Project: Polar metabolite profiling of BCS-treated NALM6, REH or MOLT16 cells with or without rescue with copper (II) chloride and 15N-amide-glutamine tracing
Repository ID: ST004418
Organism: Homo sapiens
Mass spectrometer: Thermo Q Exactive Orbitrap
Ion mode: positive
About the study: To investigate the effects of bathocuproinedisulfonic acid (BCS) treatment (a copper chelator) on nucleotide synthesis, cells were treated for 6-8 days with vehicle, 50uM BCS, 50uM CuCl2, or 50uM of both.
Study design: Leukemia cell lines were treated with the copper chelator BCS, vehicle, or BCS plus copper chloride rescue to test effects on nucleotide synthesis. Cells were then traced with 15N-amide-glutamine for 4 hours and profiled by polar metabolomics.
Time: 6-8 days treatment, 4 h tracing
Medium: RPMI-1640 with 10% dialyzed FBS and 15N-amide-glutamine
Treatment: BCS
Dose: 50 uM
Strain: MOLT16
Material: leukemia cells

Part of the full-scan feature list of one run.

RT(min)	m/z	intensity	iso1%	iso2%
8.80	258.109	2.2e8	9	1
8.80	441.162	1.4e7	20	3
8.80	104.107	1.4e6	-	-
8.82	103.087	7.6e6	5	-
8.82	87.092	6.7e6	5	-
8.82	111.092	3.8e6	6	-
8.82	101.071	3.7e6	-	-
8.82	280.091	3.1e6	8	-
8.82	130.098	1.7e6	-	-
8.82	184.074	1.6e6	-	-
8.82	125.000	1.5e6	-	-
8.82	336.087	1.3e6	-	-
8.85	178.109	1.3e6	8	-
8.87	125.090	1.3e7	-	-
8.87	83.060	1.7e6	-	-
8.87	124.082	1.5e6	-	-
8.87	124.091	1.2e6	-	-
8.90	85.076	1.2e7	-	-
8.90	99.079	4.2e6	4	-
8.90	112.087	3.4e6	-	-
8.90	100.063	3.1e6	-	-
8.90	81.045	3.0e6	-	-
8.90	85.040	2.0e6	-	-
8.90	99.055	1.3e6	-	-
8.90	149.082	1.1e6	-	-
8.92	98.071	5.1e7	-	-
8.97	430.108	2.2e6	20	-
8.99	345.055	4.1e6	13	-
8.99	156.077	2.9e6	-	-
8.99	367.037	1.6e6	13	-
9.02	104.107	1.3e7	5	-
9.04	125.090	1.1e7	-	-
9.07	148.074	6.2e7	-	-
9.07	130.050	5.6e7	-	-
9.07	131.047	1.3e7	-	-
9.07	85.076	1.3e7	4	-
9.07	103.087	6.7e6	-	-
9.07	87.092	5.8e6	4	-
9.07	118.086	2.1e6	-	-
9.14	664.115	7.6e6	25	6
9.14	249.108	3.0e6	11	-
9.17	85.076	5.8e6	-	-
9.19	130.050	2.0e8	5	1
9.19	98.071	5.6e7	4	-
9.19	131.047	4.9e7	5	1
9.19	99.079	3.8e6	-	-
9.19	147.077	3.6e6	-	-
9.19	100.063	2.9e6	-	-
9.19	139.074	1.5e6	-	-
9.19	153.077	1.4e6	-	-
9.19	126.022	1.3e6	-	-
9.22	171.077	6.9e6	8	-
9.22	361.056	3.0e6	13	-
9.22	378.082	1.3e6	-	-
9.24	84.044	6.8e6	-	-
9.24	130.046	1.2e6	-	-
9.31	148.074	2.8e8	6	1
9.31	124.087	2.4e8	0	-
9.31	125.090	1.6e7	2	3
9.31	84.044	1.3e7	4	-
9.31	104.107	1.3e7	4	-
9.31	177.040	1.0e7	6	-
9.31	147.077	6.6e6	10	21
9.31	102.068	4.4e6	-	-
9.31	233.076	2.5e6	8	-
9.31	125.084	2.4e6	8	21
9.31	141.019	2.2e6	-	-
9.31	179.093	2.1e6	9	-
9.31	129.018	1.7e6	-	-
9.31	196.120	1.3e6	12	-
9.31	74.097	1.3e6	-	-
9.31	368.081	1.1e6	13	-
9.34	133.061	2.8e7	5	-
9.34	87.092	3.8e6	-	-
9.34	85.076	3.5e6	-	-
9.34	112.087	2.8e6	-	-
9.34	101.071	2.8e6	-	-
9.34	218.066	2.2e6	7	-
9.34	87.055	2.1e6	-	-
9.34	111.092	1.8e6	10	-
9.34	128.118	1.8e6	-	-
9.34	194.066	1.5e6	-	-
9.36	261.107	1.8e6	14	-
9.36	124.083	1.4e6	-	-
9.46	263.087	2.0e7	9	1
9.46	258.109	1.5e7	9	-
9.46	333.085	1.3e7	9	4
9.46	347.071	8.1e6	12	3
9.46	257.076	5.8e6	9	-
9.46	132.066	4.8e6	5	3
9.46	284.069	4.2e6	-	-
9.46	383.038	3.4e6	16	-
9.46	100.063	3.4e6	-	-
9.46	203.067	3.4e6	8	-
9.46	293.097	3.0e6	11	-
9.46	191.067	3.0e6	7	-
9.46	156.077	2.8e6	-	-
9.46	245.076	2.7e6	-	-
9.46	329.060	2.6e6	11	-
9.46	199.022	2.3e6	-	-
9.46	81.045	2.3e6	-	-
9.46	250.092	2.1e6	11	-
9.46	206.066	2.0e6	-	-
9.46	239.066	1.9e6	10	-
9.46	221.003	1.6e6	-	-
9.46	166.071	1.5e6	-	-
9.46	174.040	1.5e6	-	-
9.46	274.103	1.5e6	-	-
9.46	247.092	1.4e6	-	-
9.46	185.056	1.4e6	-	-
9.46	364.097	1.4e6	-	-
9.46	232.081	1.3e6	-	-
9.46	185.092	1.2e6	-	-
9.46	232.042	1.2e6	-	-
9.46	336.089	1.2e6	-	-
9.46	292.113	1.2e6	-	-
9.49	294.081	2.8e6	10	-
9.49	224.076	1.2e6	-	-
9.51	85.076	2.9e6	-	-
9.53	106.050	2.7e6	-	-
9.56	131.053	4.1e6	-	-
9.58	148.061	1.6e8	6	1
9.58	84.045	1.0e7	4	-
9.58	162.076	4.3e6	-	-
9.58	154.074	4.0e6	-	-
9.61	98.071	1.1e7	-	-
9.61	102.055	8.5e6	4	-
9.61	106.050	4.2e6	3	-
9.61	180.087	2.9e6	-	-
9.63	216.063	1.7e6	5	-
9.66	124.087	1.9e8	7	-
9.66	184.074	7.3e7	5	1
9.66	140.082	4.1e6	-	-
9.66	85.076	3.4e6	-	-
9.66	100.063	3.1e6	-	-
9.66	163.098	3.0e6	8	-
9.66	99.075	2.5e6	-	-
9.66	81.045	2.2e6	-	-
9.66	125.084	1.9e6	-	-
9.66	87.092	1.8e6	-	-
9.66	139.074	1.5e6	-	-
9.66	85.040	1.4e6	-	-
9.66	153.077	1.4e6	-	-
9.66	196.120	1.2e6	-	-
9.66	99.055	1.2e6	-	-
9.68	162.076	5.5e6	8	-
9.68	399.143	2.9e6	16	9
9.83	118.086	1.8e6	7	-
9.85	505.070	4.7e7	21	7
9.85	263.087	7.0e6	9	-
9.85	508.073	5.4e6	16	7
9.85	131.047	3.5e6	-	-
9.85	258.109	2.6e6	-	-
9.85	527.052	1.7e6	22	11
9.85	262.050	1.7e6	-	-
9.88	134.045	5.6e6	4	-
9.88	173.021	5.5e6	-	-
9.88	139.056	1.3e6	-	-
9.90	98.071	3.4e7	-	-
9.93	124.082	1.6e6	-	-
9.93	81.045	1.5e6	-	-
9.93	124.091	1.1e6	-	-
10.00	321.091	9.2e6	-	-
10.00	173.021	5.3e6	4	-
10.00	99.079	2.9e6	-	-
10.00	322.088	2.3e6	12	-
10.00	100.063	2.1e6	-	-
10.00	284.069	1.9e6	-	-
10.00	98.984	1.5e6	-	-
10.00	99.075	1.4e6	-	-
10.00	261.071	1.2e6	10	-
10.00	195.003	1.1e6	-	-
10.03	477.080	8.0e6	17	3
10.03	275.087	5.4e6	11	-
10.03	489.115	2.4e6	33	-
10.05	85.076	6.6e6	-	-
10.05	87.092	3.4e6	-	-
10.05	128.118	1.6e6	-	-
10.05	101.071	1.4e6	-	-
10.10	148.074	1.1e7	-	-
10.10	250.092	6.1e6	11	-
10.10	131.047	2.6e6	-	-
10.10	428.035	2.5e6	10	-
10.12	74.097	3.5e6	-	-
10.15	166.071	2.6e8	5	1
10.15	320.107	5.8e6	13	-
10.15	120.066	5.4e6	4	-
10.15	118.086	2.2e6	-	-
10.15	204.087	1.7e6	-	-
10.22	608.089	4.4e6	30	7
10.22	459.070	1.9e6	16	-
10.22	99.079	1.9e6	-	-
10.22	100.063	1.4e6	-	-
10.25	98.071	2.0e7	4	-
10.32	293.097	1.1e7	9	2
10.32	192.051	1.0e7	6	-
10.32	191.067	5.2e6	6	-
10.32	233.027	3.9e6	7	-
10.32	329.060	3.4e6	13	-
10.32	257.076	3.4e6	11	-
10.32	174.040	2.6e6	6	-
10.32	239.066	2.6e6	12	-
10.32	322.076	2.4e6	13	-
10.32	451.119	2.3e6	11	-
10.32	231.097	1.9e6	7	-
10.32	365.081	1.8e6	21	-
10.32	294.081	1.8e6	13	-
10.32	230.066	1.5e6	-	-
10.32	224.076	1.4e6	-	-
10.32	304.065	1.3e6	9	-
10.32	303.081	1.2e6	-	-
10.32	278.086	1.1e6	11	-
10.34	210.061	1.1e7	6	2
10.34	120.066	4.6e6	-	-
10.34	208.045	1.3e6	-	-
10.34	180.087	1.1e6	-	-
10.37	102.055	3.3e6	4	-
10.37	74.097	3.2e6	5	-
10.37	84.044	2.3e6	-	-
10.37	133.061	1.4e6	-	-
10.39	148.074	1.4e7	-	-
10.39	165.088	7.0e6	-	-
10.39	258.109	3.5e6	-	-
10.39	142.027	2.9e6	-	-
10.39	203.067	1.6e6	-	-
10.39	132.066	1.5e6	-	-
10.39	251.087	1.5e6	-	-
10.39	296.096	1.2e6	-	-
10.39	402.086	1.2e6	-	-
10.39	104.107	1.2e6	-	-
10.44	204.050	3.6e6	-	-
10.44	291.081	2.6e6	9	-
10.44	337.087	2.5e6	13	-
10.52	98.071	2.2e7	5	-
10.57	231.011	4.3e6	7	-
10.57	263.123	2.2e6	10	-
10.57	350.070	2.1e6	13	-
10.57	99.079	1.8e6	-	-
10.57	100.063	1.4e6	-	-
10.57	314.107	1.2e6	14	-
10.59	85.076	2.1e6	-	-
10.62	98.071	2.5e7	5	-
10.76	98.071	9.2e6	-	-
10.82	165.088	5.8e6	-	-
10.82	130.050	5.6e6	-	-
10.82	148.074	3.5e6	6	-
10.84	347.071	9.8e6	12	2
10.84	369.053	4.4e6	14	3
10.84	329.060	1.3e6	-	-
10.91	391.097	2.8e6	14	8
10.91	377.081	1.4e6	15	-
10.96	124.087	6.6e6	-	-
10.99	340.086	9.4e6	12	3
10.99	261.071	1.3e6	12	-
11.01	250.092	4.5e6	9	-
11.01	339.102	1.4e6	-	-
11.01	448.119	1.3e6	17	-
11.01	349.086	1.2e6	12	-
11.04	210.061	1.3e7	7	1
11.04	348.055	3.4e6	13	-
11.04	584.088	2.2e6	19	-
11.04	304.065	1.9e6	14	-
11.04	313.066	1.4e6	14	-
11.04	303.046	1.2e6	13	-
11.09	124.087	1.3e7	-	-
11.09	74.097	2.0e6	-	-
11.09	104.107	1.4e6	-	-
11.13	365.081	3.9e7	14	3
11.13	508.003	1.6e7	12	6
11.13	529.973	6.9e6	25	20
11.13	737.992	4.0e6	30	25
11.13	570.998	3.6e6	24	18
11.13	405.008	2.8e6	8	-
11.13	257.076	2.5e6	-	-
11.13	321.092	1.6e6	9	-
11.13	334.089	1.2e6	10	-
11.13	291.129	1.1e6	11	-
11.16	231.011	3.9e6	5	-
11.16	226.056	3.5e6	6	-
11.23	177.051	8.0e6	-	-
11.23	212.095	3.6e6	-	-
11.23	136.062	3.0e6	-	-
11.26	118.086	1.9e6	-	-
11.28	387.063	1.5e6	15	-
11.31	134.045	1.7e7	5	1
11.31	177.051	1.6e7	5	2
11.31	178.048	4.9e6	5	-
11.31	159.040	2.3e6	5	-
11.31	88.039	1.1e6	-	-
11.33	199.033	5.8e6	5	2
11.33	200.030	1.8e6	5	-
11.38	247.056	4.3e6	8	2
11.48	242.641	1.3e6	23	-
11.48	305.097	1.3e6	10	-
11.58	229.045	2.3e6	10	-
11.58	230.027	1.1e6	8	-
11.63	124.087	2.1e7	-	-
11.68	377.081	1.4e6	14	6
11.70	364.098	1.1e7	13	3
11.70	216.050	1.2e6	9	-
11.70	260.039	1.2e6	9	-
11.78	124.087	3.9e7	6	-
11.85	347.071	9.6e6	12	-
11.85	190.035	4.1e6	-	-
11.85	247.056	4.1e6	8	-
11.85	225.072	3.8e6	7	-
11.85	307.076	3.7e6	10	2
11.85	208.046	2.4e6	-	-
11.85	253.103	1.3e6	-	-
11.85	619.163	1.1e6	18	9
11.90	124.087	2.8e7	-	-
11.95	366.065	7.3e6	13	3
11.95	123.041	1.4e6	-	-
11.95	195.026	1.3e6	-	-
11.97	180.087	5.0e6	7	1
11.97	322.076	4.3e6	13	2
11.97	162.076	3.9e6	-	-
12.05	162.076	3.6e6	8	-
12.17	364.098	4.7e6	13	-
12.20	484.976	2.5e6	12	4
12.20	502.003	1.9e6	13	4
12.20	506.944	1.7e6	26	17
12.20	547.974	1.4e6	27	16
12.22	171.150	2.4e6	-	-
12.25	307.076	1.2e6	12	-
12.38	363.066	2.2e6	13	3
12.40	171.150	2.4e6	-	-
12.50	483.992	1.3e6	24	4
12.55	166.071	1.8e6	-	-
12.60	162.076	2.2e6	-	-
12.63	306.092	6.8e6	10	2
12.63	263.087	1.8e6	9	-
12.65	328.074	5.1e6	10	2
12.65	166.071	2.0e6	-	-
12.85	166.071	2.5e6	-	-
12.88	171.150	2.3e6	-	-
12.88	133.097	2.2e6	5	-
12.88	116.071	1.1e6	6	-
13.16	171.150	2.3e6	-	-
13.16	523.999	1.3e6	17	5
13.21	363.055	2.0e6	14	3
13.21	408.112	1.3e6	18	3
13.23	385.037	1.4e6	13	3
13.28	347.071	1.2e6	12	3
13.59	171.150	2.2e6	-	-
13.87	171.150	2.3e6	-	-
13.87	137.104	1.1e6	-	-
13.90	130.087	1.8e6	-	-
14.02	147.113	2.7e6	7	-
14.02	130.087	2.6e6	7	-
14.05	137.104	2.4e6	-	-
14.08	155.127	4.8e6	-	-
14.61	175.119	9.3e7	7	-
14.61	158.093	1.2e6	7	-
14.63	197.101	1.5e6	7	-
14.66	185.128	2.1e7	-	-
14.66	176.117	1.3e6	7	-
14.68	146.165	1.3e6	-	-
14.78	171.150	2.5e6	-	-
14.81	118.086	1.1e6	-	-
14.96	101.071	1.1e6	5	-
15.99	171.150	2.3e6	-	-
16.71	171.150	2.4e6	-	-
17.12	171.149	2.4e6	-	-
17.20	176.103	8.1e6	7	1
17.25	171.149	2.4e6	-	-
17.33	163.072	1.5e6	-	-
17.40	163.072	1.7e6	6	-
17.51	164.103	1.1e6	6	-
18.05	165.087	1.2e7	5	1
18.77	168.946	2.3e6	-	-
18.84	146.165	2.1e6	-	-
19.06	698.788	5.7e6	8	4
19.06	610.861	1.9e6	12	-
19.06	601.847	1.2e6	-	-
19.08	592.828	7.2e6	-	-
19.08	380.898	5.2e6	-	-
19.08	694.843	2.5e6	-	-
19.08	760.787	2.3e6	-	-
19.08	780.797	1.5e6	-	-
19.08	778.824	1.4e6	15	-
19.08	844.769	1.4e6	-	-
19.08	623.826	1.4e6	-	-
19.08	274.935	1.3e6	-	-
19.08	358.917	1.2e6	-	-
19.08	864.779	1.1e6	26	-
19.11	340.880	8.2e7	4	2
19.11	446.845	3.9e7	5	3
19.11	570.846	8.7e6	9	4
19.11	530.829	7.5e6	7	4
19.11	614.807	6.6e6	9	4
19.11	716.826	5.8e6	-	-
19.11	658.772	5.6e6	7	4
19.11	738.809	4.2e6	12	7
19.11	212.936	3.2e6	-	-
19.11	358.891	2.1e6	-	-
19.11	354.894	2.0e6	-	-
19.11	764.732	1.8e6	-	-
19.13	128.954	4.9e8	1	1
19.13	234.917	1.5e8	2	1
